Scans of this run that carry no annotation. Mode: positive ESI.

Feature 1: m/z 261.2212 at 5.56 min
69.070 62
81.070 88
93.070 56
95.086 100
105.070 50
107.086 79
109.101 61
119.085 55
121.102 96
133.101 52
135.117 74
145.101 45
147.117 76
149.133 34
159.116 46
161.132 57
173.133 38
187.148 55
201.164 36
203.179 93
243.209 56
261.221 37

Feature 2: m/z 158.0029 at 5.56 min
55.935 8
74.938 18
76.933 9
78.997 18
92.948 6
94.944 3
97.008 31
102.092 6
106.992 94
115.964 49
117.960 26
125.003 100
128.951 10
133.975 8
135.945 5
135.970 5

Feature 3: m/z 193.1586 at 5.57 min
69.070 30
71.050 16
81.070 18
85.065 18
93.070 31
95.049 25
95.086 21
97.102 14
105.070 11
107.086 33
109.065 100
109.101 21
119.086 29
121.101 14
123.117 29
133.101 32
135.044 11
135.117 54
137.096 19
149.133 15
175.148 57
193.159 77

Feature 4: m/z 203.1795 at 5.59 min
67.055 6
69.070 8
79.055 5
81.070 24
84.960 19
91.055 6
93.070 16
95.086 47
105.070 20
107.086 36
109.101 31
119.086 20
121.101 26
123.117 6
133.101 25
135.117 11
147.117 72
148.120 5
161.132 16
162.974 5
175.148 6
203.179 100

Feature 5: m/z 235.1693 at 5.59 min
57.071 33
123.044 2
179.106 45
180.110 3
219.138 2
235.169 100

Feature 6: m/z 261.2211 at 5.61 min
81.070 61
93.070 73
95.086 71
105.070 40
107.086 88
109.101 72
119.086 42
121.101 100
133.101 51
135.117 96
145.101 45
147.117 72
149.132 52
159.117 42
161.132 54
163.148 38
173.133 37
187.148 50
201.164 39
203.179 76
243.211 65
261.221 51

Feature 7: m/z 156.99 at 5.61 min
74.938 31
78.998 7
92.948 10
97.008 12
106.992 35
115.964 100
125.003 35
133.975 17

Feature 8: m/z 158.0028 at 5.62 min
55.935 8
74.938 22
76.934 10
78.998 18
92.949 7
94.944 4
97.008 30
102.092 7
106.992 94
115.964 56
117.960 33
125.003 100
128.951 9
133.975 9
135.946 4
135.970 6

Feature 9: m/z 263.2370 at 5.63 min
57.071 16
67.055 61
69.070 17
71.086 10
79.055 11
81.070 100
83.086 17
93.070 23
95.086 94
97.065 11
107.086 22
109.101 62
119.086 15
121.101 22
123.117 23
133.101 17
135.117 14
147.117 17
149.132 13
161.132 15
245.226 22
263.237 21

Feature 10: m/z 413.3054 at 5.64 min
81.071 51
93.070 43
95.086 63
105.070 39
107.086 68
109.101 62
119.086 66
121.101 100
133.101 66
135.080 37
135.117 69
145.101 42
147.117 95
149.133 34
159.117 62
161.132 53
163.112 51
175.112 41
177.127 47
187.148 33
189.127 33
207.138 37

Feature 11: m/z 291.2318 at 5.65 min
64.906 15
67.055 10
69.070 9
81.070 45
93.070 14
95.086 67
107.086 15
109.101 35
119.086 12
121.101 28
123.117 26
133.101 16
135.117 29
137.132 20
147.116 17
149.132 33
161.133 18
163.148 11
175.149 17
189.164 15
245.226 100
246.230 10

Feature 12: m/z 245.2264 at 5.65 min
67.055 32
69.071 31
81.070 68
83.086 23
93.070 42
95.086 89
97.101 27
105.070 26
107.086 56
109.101 58
119.086 37
121.101 67
123.117 32
133.101 48
135.117 55
147.117 42
149.132 80
161.132 67
163.148 53
175.148 63
189.164 44
245.226 100

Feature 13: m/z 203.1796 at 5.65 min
67.055 7
69.071 10
81.070 30
84.960 37
91.055 8
93.070 17
95.086 63
105.070 32
107.086 43
109.101 43
119.086 28
121.101 21
123.117 11
133.101 37
135.117 6
145.102 10
147.117 72
161.133 24
162.974 9
175.148 11
180.983 11
203.179 100

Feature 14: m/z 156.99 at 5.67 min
74.938 31
78.998 6
92.949 11
97.008 11
106.992 31
115.964 100
125.003 35
133.975 17

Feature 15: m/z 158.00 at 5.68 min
55.935 7
74.938 20
76.934 11
78.998 17
92.949 7
94.944 4
97.008 29
102.092 7
106.992 93
115.964 55
117.960 31
125.003 100
128.951 9
133.975 9
135.945 4
135.970 5

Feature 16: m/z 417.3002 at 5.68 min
81.070 30
85.029 22
93.070 24
95.086 73
101.024 26
107.086 43
109.101 80
111.044 100
119.086 40
121.101 50
133.101 71
135.117 29
147.117 30
149.132 21
159.117 30
161.132 28
163.148 20
175.111 20
187.148 25
189.164 27
193.122 22
205.159 23

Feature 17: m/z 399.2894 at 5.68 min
81.070 43
93.070 34
95.086 100
101.024 28
105.070 23
107.086 61
109.101 62
111.044 51
119.086 49
121.101 82
123.117 24
133.101 79
135.117 41
145.101 24
147.117 45
159.117 30
161.132 35
163.148 26
173.132 20
175.111 26
187.149 25
189.164 43

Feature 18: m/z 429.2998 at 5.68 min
81.070 55
93.070 29
95.086 93
107.086 37
109.101 32
119.086 43
121.101 74
133.101 45
135.117 40
147.080 34
147.117 45
149.132 35
159.117 31
165.091 65
173.133 57
175.148 37
183.102 42
201.128 34
215.143 100
233.154 71
411.290 52
429.304 39

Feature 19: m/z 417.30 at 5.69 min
81.070 28
85.029 22
93.070 23
95.086 64
101.024 24
107.086 48
109.101 73
111.044 100
119.086 41
121.102 54
127.112 18
133.101 66
135.117 31
145.101 24
147.117 30
159.117 26
161.132 22
163.148 20
173.133 18
187.149 26
189.164 22
193.122 24

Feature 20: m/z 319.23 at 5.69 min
67.055 63
81.070 74
89.060 41
93.070 66
94.012 44
95.086 72
99.888 37
103.143 42
107.086 100
109.101 56
121.101 44
133.101 56
217.121 46
218.124 86

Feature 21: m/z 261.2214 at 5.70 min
67.055 45
69.071 33
79.055 44
81.070 79
93.070 99
95.086 72
107.086 89
109.101 41
119.086 34
121.101 100
133.101 36
135.117 83
145.101 37
147.117 43
149.133 58
161.132 41
163.148 41
173.132 33
187.148 34
203.179 30
243.211 70
261.221 62

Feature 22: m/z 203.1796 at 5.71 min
67.055 6
69.071 8
81.070 24
84.960 12
91.055 4
93.070 16
95.086 53
105.070 22
107.086 38
109.102 36
119.086 20
121.101 26
123.117 9
133.101 32
135.117 6
145.101 4
147.117 61
161.096 5
161.132 18
162.974 4
175.148 11
203.180 100

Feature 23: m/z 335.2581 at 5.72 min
57.034 30
67.055 63
69.070 20
79.055 23
81.070 100
83.086 15
93.070 44
95.086 98
105.070 17
107.086 41
109.102 52
119.086 18
121.101 43
123.117 23
133.101 21
135.117 49
147.117 21
149.133 33
161.133 19
243.211 16
261.221 25
335.258 26

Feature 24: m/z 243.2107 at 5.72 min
67.055 12
81.070 18
91.055 10
93.070 9
95.086 20
105.070 11
107.086 12
109.102 17
119.086 17
121.101 22
131.086 22
133.101 21
135.117 17
145.101 27
147.117 29
149.133 12
159.117 25
161.132 39
173.132 34
187.148 27
201.164 11
243.211 100

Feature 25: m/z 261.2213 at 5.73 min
67.055 57
69.070 23
79.055 56
81.070 79
91.055 23
93.070 100
95.086 75
105.070 26
107.086 90
109.101 39
119.086 25
121.101 83
131.086 23
133.101 29
135.117 70
145.101 23
147.117 27
149.132 54
161.132 26
163.148 43
243.211 44
261.221 48

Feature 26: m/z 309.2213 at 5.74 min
67.055 21
69.071 26
81.070 48
91.055 34
93.070 67
95.049 38
95.086 45
105.070 41
107.086 42
109.101 33
119.086 62
121.101 100
131.086 34
133.101 51
143.086 21
145.101 44
147.117 22
157.102 36
159.116 28
164.984 21
187.148 21
309.221 61

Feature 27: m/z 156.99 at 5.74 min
74.938 32
78.998 5
92.949 10
97.008 10
106.992 31
115.964 100
125.003 31
133.975 18

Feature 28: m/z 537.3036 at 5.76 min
61.070 1
64.908 1
64.969 1
81.070 2
83.086 2
85.891 1
103.888 1
159.118 1
185.042 2
213.825 1
301.201 2
537.304 100

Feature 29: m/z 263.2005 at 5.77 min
67.055 9
69.070 6
71.050 6
81.070 20
93.070 15
95.086 88
105.070 7
107.086 23
109.065 7
109.101 11
119.086 6
121.101 25
123.081 100
125.096 8
133.101 8
137.096 23
139.112 6
151.112 8
187.148 12
220.906 8
227.180 6
244.206 11

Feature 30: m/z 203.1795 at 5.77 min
55.055 3
67.055 7
69.070 10
81.070 21
84.960 9
91.055 8
93.070 13
95.086 59
105.070 38
107.086 29
109.101 39
119.086 27
121.101 23
123.117 8
133.101 33
135.117 6
147.117 96
148.120 6
161.132 21
175.148 13
203.179 100

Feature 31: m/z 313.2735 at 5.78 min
55.055 9
57.034 30
57.071 100
67.055 18
69.070 19
71.086 73
81.070 25
83.086 22
85.102 42
89.060 8
93.070 4
95.086 40
97.065 3
97.101 12
103.076 5
107.086 5
109.101 19
111.117 4
121.101 3
123.117 9
218.868 5
313.273 10

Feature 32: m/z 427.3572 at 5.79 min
69.070 26
81.070 79
93.070 44
95.086 100
105.070 38
107.086 65
109.102 72
119.086 55
121.101 64
123.117 29
133.101 57
135.117 55
145.101 54
147.117 46
149.133 30
159.117 47
161.133 70
173.132 43
175.148 36
189.164 43
191.180 54
201.163 61

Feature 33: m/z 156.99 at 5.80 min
74.938 31
78.997 5
92.948 10
97.008 9
106.992 28
115.964 100
125.003 29
133.975 17

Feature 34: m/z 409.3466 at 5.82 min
81.070 35
93.070 23
95.086 67
105.070 25
107.086 48
109.101 46
119.085 17
121.101 58
123.117 19
133.102 33
135.117 31
145.101 23
147.117 31
149.132 48
161.132 20
163.148 35
175.148 31
177.163 64
187.148 23
189.163 26
203.179 100
205.159 54

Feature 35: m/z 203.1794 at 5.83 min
57.070 5
67.055 9
69.070 13
81.070 24
83.086 4
84.960 13
91.055 9
93.070 11
95.086 47
105.070 55
107.086 23
109.101 41
119.086 35
121.101 21
123.117 8
133.101 45
135.117 6
147.117 100
148.120 5
161.132 33
175.148 15
203.179 90

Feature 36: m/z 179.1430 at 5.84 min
55.055 21
67.055 88
69.070 17
79.055 65
81.034 19
81.070 100
83.050 37
83.086 25
91.055 46
93.070 47
95.050 14
95.086 97
97.065 41
105.070 28
107.086 19
109.101 21
119.086 47
133.101 38
155.975 36
161.132 27
174.985 13
179.143 77

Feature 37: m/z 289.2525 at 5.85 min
69.070 49
81.070 54
83.086 21
93.070 21
95.086 47
105.070 24
107.086 77
109.101 58
119.086 41
121.101 40
123.117 25
125.096 21
133.101 26
135.117 26
147.117 61
159.117 19
161.132 100
175.148 28
179.143 78
189.164 19
201.164 20
271.242 22

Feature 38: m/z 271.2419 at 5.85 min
69.070 18
81.070 24
95.086 44
107.086 22
109.101 34
119.086 30
121.101 32
123.117 19
133.101 23
145.101 20
147.117 24
149.132 19
159.117 32
161.132 34
163.148 17
173.132 24
175.148 32
187.148 19
201.164 42
215.179 38
229.195 17
271.242 100

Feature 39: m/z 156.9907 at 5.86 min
74.938 30
78.998 4
92.949 10
97.008 8
106.992 23
115.964 100
125.003 25
133.975 16

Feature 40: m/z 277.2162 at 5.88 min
55.055 16
57.070 14
67.055 19
69.070 18
71.086 10
79.055 42
81.070 35
83.086 10
91.055 11
93.070 75
95.086 28
105.070 14
107.086 48
109.101 11
119.086 16
121.101 32
133.101 12
135.117 34
147.117 16
149.132 18
235.169 100
277.216 12

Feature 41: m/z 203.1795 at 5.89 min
67.055 5
69.071 8
81.070 22
83.086 4
84.960 7
91.055 5
93.070 10
95.086 61
96.089 3
105.070 30
107.086 28
109.101 37
119.086 25
121.101 20
123.117 9
133.101 32
135.117 4
147.117 65
148.120 5
161.132 23
175.148 8
203.179 100

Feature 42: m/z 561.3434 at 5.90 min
69.070 8
81.070 4
161.057 12
193.083 8
229.120 37
233.081 7
275.127 100
276.132 9
297.182 9
317.138 93
318.142 9
335.151 10
379.224 4
397.235 5

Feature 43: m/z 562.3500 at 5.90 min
64.031 8
64.035 14
67.055 5
69.070 8
161.057 16
193.083 6
229.120 29
230.123 8
233.081 8
275.127 100
276.131 19
297.183 8
317.138 77
318.141 23
335.149 9

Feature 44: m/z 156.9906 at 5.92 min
74.938 31
78.997 4
92.948 10
97.008 7
106.992 22
115.964 100
125.002 24
133.974 17

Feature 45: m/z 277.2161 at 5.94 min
55.055 30
67.055 72
69.070 64
79.055 64
81.034 65
81.070 80
91.055 26
93.070 100
95.050 56
95.086 46
105.070 32
107.086 63
109.101 31
119.086 27
121.101 39
133.101 35
135.117 33
147.117 24
151.112 28
161.132 22
165.127 27
277.216 45

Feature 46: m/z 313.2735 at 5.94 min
55.055 9
57.034 32
57.071 100
67.055 16
69.070 17
71.086 73
81.070 22
83.086 20
85.102 42
89.060 7
95.086 37
97.102 10
103.076 5
109.101 17
123.117 5
257.247 3
313.274 11

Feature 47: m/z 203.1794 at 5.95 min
67.055 5
69.070 17
81.070 36
83.086 5
84.960 14
91.055 7
93.070 11
95.086 45
105.070 42
107.086 27
109.101 32
119.086 35
121.101 25
123.117 10
133.101 47
135.117 5
147.117 94
148.120 7
160.125 5
161.132 27
175.148 6
203.179 100

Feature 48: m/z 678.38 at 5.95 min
347.095 6
515.319 100
516.322 54
517.326 6
678.375 72

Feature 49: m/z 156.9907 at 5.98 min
74.938 31
78.998 4
92.948 10
97.008 6
106.992 21
115.964 100
125.003 23
133.975 16

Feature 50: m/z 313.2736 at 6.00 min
55.055 9
57.034 26
57.071 100
67.055 19
69.070 24
71.086 73
81.070 34
83.086 23
85.102 38
89.060 10
91.055 10
93.070 8
95.086 41
97.101 14
103.076 4
107.086 8
109.065 4
109.102 19
121.101 3
123.117 4
218.869 16
313.273 10

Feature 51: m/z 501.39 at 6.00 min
64.002 4
93.070 2
121.065 29
122.068 3
380.331 46
381.334 18
382.338 2
501.392 100

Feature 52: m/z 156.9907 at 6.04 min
74.938 31
78.998 4
92.949 10
97.008 7
106.992 20
115.964 100
125.003 22
133.975 16

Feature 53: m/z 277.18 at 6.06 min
55.055 13
67.055 25
69.071 23
79.055 43
81.070 43
83.086 10
91.055 11
93.070 78
95.086 28
105.070 15
107.086 54
109.065 9
109.101 18
111.044 10
119.086 14
121.101 37
133.101 16
135.117 44
137.060 100
147.117 14
149.132 19
161.133 10

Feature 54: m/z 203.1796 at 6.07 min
63.999 8
64.003 7
67.055 6
69.071 12
81.070 30
84.960 29
93.070 10
95.086 53
105.070 31
107.086 31
109.101 38
119.086 37
121.101 23
123.117 8
133.101 41
135.117 6
145.101 6
147.117 78
161.132 25
175.148 12
180.984 7
203.179 100

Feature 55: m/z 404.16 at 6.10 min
293.044 4
319.096 5
329.081 3
333.112 3
337.107 5
347.091 100
348.094 47
349.102 7
361.144 4
365.102 5
404.157 25

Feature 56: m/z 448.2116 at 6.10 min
347.091 49
348.094 17
349.104 3
403.154 100
404.157 49
405.160 5

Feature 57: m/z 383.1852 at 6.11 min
55.055 3
69.071 3
83.050 6
109.101 3
267.101 4
284.104 5
299.128 27
300.132 3
301.143 3
312.099 4
313.143 10
323.163 5
327.123 100
327.195 4
328.126 10
329.138 3
355.190 11
383.185 6

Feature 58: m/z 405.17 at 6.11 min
64.095 4
320.099 5
338.110 4
347.091 17
348.095 100
349.097 25
350.109 4
362.147 5
366.104 6
375.117 4
405.166 77

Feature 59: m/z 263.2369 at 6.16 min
57.071 19
67.055 60
69.070 19
79.055 13
81.070 100
83.086 18
93.070 20
95.086 98
97.102 11
107.086 19
109.101 62
119.086 14
121.101 23
123.117 26
133.101 20
135.117 16
147.117 14
161.132 15
163.148 12
175.148 12
245.226 22
263.237 23

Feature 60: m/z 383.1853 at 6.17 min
55.055 7
67.055 8
69.070 6
81.070 9
83.050 7
93.070 5
95.086 7
107.086 8
109.101 13
119.086 6
135.117 5
281.117 8
287.126 10
299.128 45
300.131 5
313.143 12
323.165 6
327.122 100
328.125 11
337.179 8
355.190 45
383.185 9

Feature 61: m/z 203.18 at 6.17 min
55.055 3
67.055 5
69.070 7
81.070 22
83.086 3
84.960 7
91.055 4
93.070 15
95.086 54
105.070 22
107.086 32
109.101 39
119.086 23
121.101 18
123.117 8
133.101 25
135.117 3
147.117 49
148.120 4
161.133 19
175.148 12
203.179 100

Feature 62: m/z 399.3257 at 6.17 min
81.070 49
93.070 39
95.086 100
107.086 73
109.101 63
119.086 33
121.101 71
123.117 33
133.101 43
135.117 65
137.133 26
147.117 53
149.133 62
161.132 43
163.148 30
175.148 32
189.164 26
191.143 24
191.179 67
203.179 35
217.195 27
310.311 30

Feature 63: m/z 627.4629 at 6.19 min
55.055 30
67.055 68
69.070 37
79.055 53
81.070 100
83.086 23
91.055 37
93.070 60
95.086 90
105.070 48
107.086 64
109.101 39
119.086 38
121.101 39
131.086 28
133.101 46
135.117 29
145.101 30
147.117 36
159.117 23
173.133 25
275.201 27

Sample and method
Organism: Euphorbiaceae
Acquired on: Q-Exactive Plus
Preparation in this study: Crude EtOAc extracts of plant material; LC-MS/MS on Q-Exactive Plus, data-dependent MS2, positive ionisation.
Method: Q-Exactive Plus, ddMS2, positive mode
Material: plant crude extract
Setting: New Caledonia
Extract: ethyl acetate
Data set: New Caledonian Euphorbiaceae part2
